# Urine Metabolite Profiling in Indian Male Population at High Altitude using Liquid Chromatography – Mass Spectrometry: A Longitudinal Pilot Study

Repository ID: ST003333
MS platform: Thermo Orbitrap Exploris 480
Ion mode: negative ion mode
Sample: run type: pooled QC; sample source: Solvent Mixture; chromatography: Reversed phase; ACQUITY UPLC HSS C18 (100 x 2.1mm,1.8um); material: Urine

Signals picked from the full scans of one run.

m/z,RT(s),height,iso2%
160.8416,2,1.6e7,-
146.9382,2,1.1e7,-
190.9277,2,7.9e6,-
102.9486,2,5.6e6,-
180.8989,2,5.3e6,-
336.8575,2,5.0e6,15
136.9094,2,4.9e6,35
326.8287,2,3.8e6,17
126.8807,2,3.4e6,-
170.8702,2,3.3e6,-
172.8672,2,2.3e6,-
126.0306,5,5.4e6,-
102.9486,5,3.1e6,-
164.8355,6,8.5e6,-
179.0536,7,3.2e6,-
126.0306,11,5.5e6,-
179.0536,11,2.9e6,-
127.0146,14,2.4e6,-
116.9283,16,2.5e6,-
119.0347,17,4.5e6,-
201.8012,19,4.7e6,-
179.0536,19,2.9e6,-
116.9283,19,2.7e6,-
134.0608,19,2.4e6,-
193.8148,20,2.3e6,-
126.0306,22,6.1e6,-
127.0146,24,2.6e6,-
126.0306,29,6.4e6,-
119.0347,29,4.9e6,-
193.8149,33,2.5e6,-
160.8414,34,9.9e6,-
126.0306,34,6.4e6,-
205.8388,35,3.4e6,-
257.8181,35,2.4e6,-
255.8211,35,2.3e6,-
160.9754,37,3.6e6,-
278.9065,37,3.6e6,-
252.9003,37,3.3e6,79
150.9464,37,2.3e6,-
516.8952,38,1.5e7,42
500.9178,38,1.4e7,-
130.9833,38,1.1e7,17
501.9188,38,8.4e6,-
502.9148,38,7.6e6,-
532.8728,38,5.8e6,26
418.8931,38,4.5e6,-
376.9090,38,4.4e6,60
602.8805,38,3.7e6,53
392.8865,38,3.4e6,52
472.9228,38,3.2e6,-
304.9129,38,3.0e6,-
630.8751,38,3.0e6,-
586.9030,38,3.0e6,-
266.9238,38,2.6e6,-
587.9041,38,2.4e6,-
614.8966,38,2.3e6,-
631.8764,38,2.2e6,-
744.8552,38,2.2e6,-
588.9006,38,2.2e6,-
146.9607,39,3.4e6,-
174.9555,40,1.8e7,-
114.9885,40,1.1e7,12
470.9025,40,6.6e6,-
159.9788,40,6.4e6,-
540.9101,40,2.5e6,-
340.9450,41,7.0e6,-
356.9227,41,4.1e6,-
164.9344,42,1.8e7,-
238.9000,43,2.0e7,-
216.9181,43,1.4e7,-
260.8818,43,8.6e6,-
380.8309,43,6.6e6,-
164.9565,43,5.1e6,-
154.9183,44,9.1e6,-
216.9277,44,6.2e6,-
176.9001,44,3.6e6,-
244.8873,44,2.3e6,-
318.8309,44,2.2e6,-
154.9278,45,9.4e6,-
156.9247,45,3.2e6,-
234.8585,45,3.1e6,-
312.8326,45,2.5e6,-
236.8555,45,2.3e6,-
234.8680,46,2.9e6,-
108.9018,46,2.5e6,-
154.0617,47,1.2e7,-
119.9468,47,9.3e6,-
192.9879,47,4.2e6,-
121.9438,47,3.5e6,-
217.0476,48,1.4e7,26
187.0372,48,1.2e7,-
245.0423,48,6.3e6,-
126.0306,48,5.3e6,-
189.0342,48,4.5e6,-
145.0614,48,4.2e6,-
124.0071,48,3.2e6,-
147.0293,48,3.0e6,-
274.8861,48,2.4e6,-
187.0186,48,2.4e6,-
336.8860,48,2.3e6,-
256.0583,49,2.0e7,31
132.0299,49,1.3e7,-
308.0976,49,1.1e7,-
191.0554,49,8.7e6,-
193.0346,49,7.6e6,-
185.0215,49,7.0e6,-
157.0361,49,5.9e6,-
404.1029,49,5.4e6,-
289.0686,49,5.0e6,-
105.0191,49,4.2e6,-
114.0194,49,4.1e6,-
251.0511,49,4.1e6,-
275.0528,49,3.8e6,-
132.9459,49,3.7e6,-
314.9041,49,2.9e6,-
213.0163,49,2.5e6,-
271.0506,49,2.4e6,-
171.0404,49,2.4e6,-
236.0766,49,2.2e6,-
178.0503,50,1.9e7,-
129.0190,50,1.7e7,-
258.0739,50,1.1e7,-
290.0870,50,1.1e7,-
131.0346,50,9.9e6,-
439.0840,50,9.4e6,-
347.0735,50,7.7e6,-
196.0719,50,7.7e6,-
269.0535,50,7.6e6,-
185.0560,50,7.2e6,-
132.9961,50,6.5e6,-
236.0224,50,6.1e6,-
181.0711,50,5.6e6,-
201.0528,50,5.5e6,-
439.0744,50,5.5e6,-
211.0273,50,5.1e6,-
201.1349,50,4.8e6,-
209.0295,50,4.7e6,-
259.0925,50,4.5e6,-
176.0380,50,4.3e6,-
110.0357,50,4.1e6,-
233.0769,50,4.1e6,-
189.0874,50,3.9e6,-
203.0665,50,3.5e6,-
203.1029,50,3.2e6,-
222.0974,50,2.8e6,-
396.1131,50,2.6e6,-
267.0710,50,2.4e6,-
260.0709,50,2.4e6,-
188.1033,50,2.2e6,-
112.0514,51,2.0e7,-
194.9457,51,1.4e7,-
177.0397,51,1.3e7,-
151.0607,51,1.1e7,-
227.1028,51,1.1e7,-
293.0535,51,9.3e6,-
176.9353,51,9.1e6,-
239.9996,51,8.4e6,-
165.0762,51,7.3e6,-
292.9223,51,3.3e6,-
226.3877,51,2.3e6,-
163.0242,52,1.4e7,-
351.0554,52,1.4e7,-
117.0191,52,1.1e7,-
199.0370,52,1.1e7,-
133.0139,52,9.9e6,-
226.9955,52,6.3e6,-
361.0892,52,5.9e6,-
355.0531,52,5.4e6,-
539.1363,52,4.4e6,41
193.0710,52,4.3e6,-
201.0341,52,3.7e6,-
174.0877,52,3.6e6,-
159.0293,52,3.0e6,-
183.0058,52,2.9e6,-
343.0517,52,2.8e6,-
601.1380,52,2.6e6,-
314.8946,52,2.3e6,-
126.0306,53,1.4e7,-
146.0454,53,7.6e6,-
161.0449,53,7.6e6,-
103.0035,53,5.3e6,-
197.0214,53,3.8e6,-
222.0433,53,2.4e6,-
339.0917,53,2.4e6,-
300.0383,54,1.4e7,-
190.0173,54,1.3e7,-
163.0606,54,1.1e7,-
115.0034,54,1.0e7,-
126.9047,54,9.9e6,-
232.0930,54,8.6e6,-
673.2284,54,7.4e6,-
243.0170,54,6.5e6,-
216.9180,54,6.5e6,-
138.9702,54,5.6e6,-
355.0438,54,4.2e6,-
336.8669,54,4.2e6,-
234.0068,54,3.9e6,-
154.9182,54,3.6e6,-
281.0260,54,3.5e6,-
330.0601,54,3.5e6,-
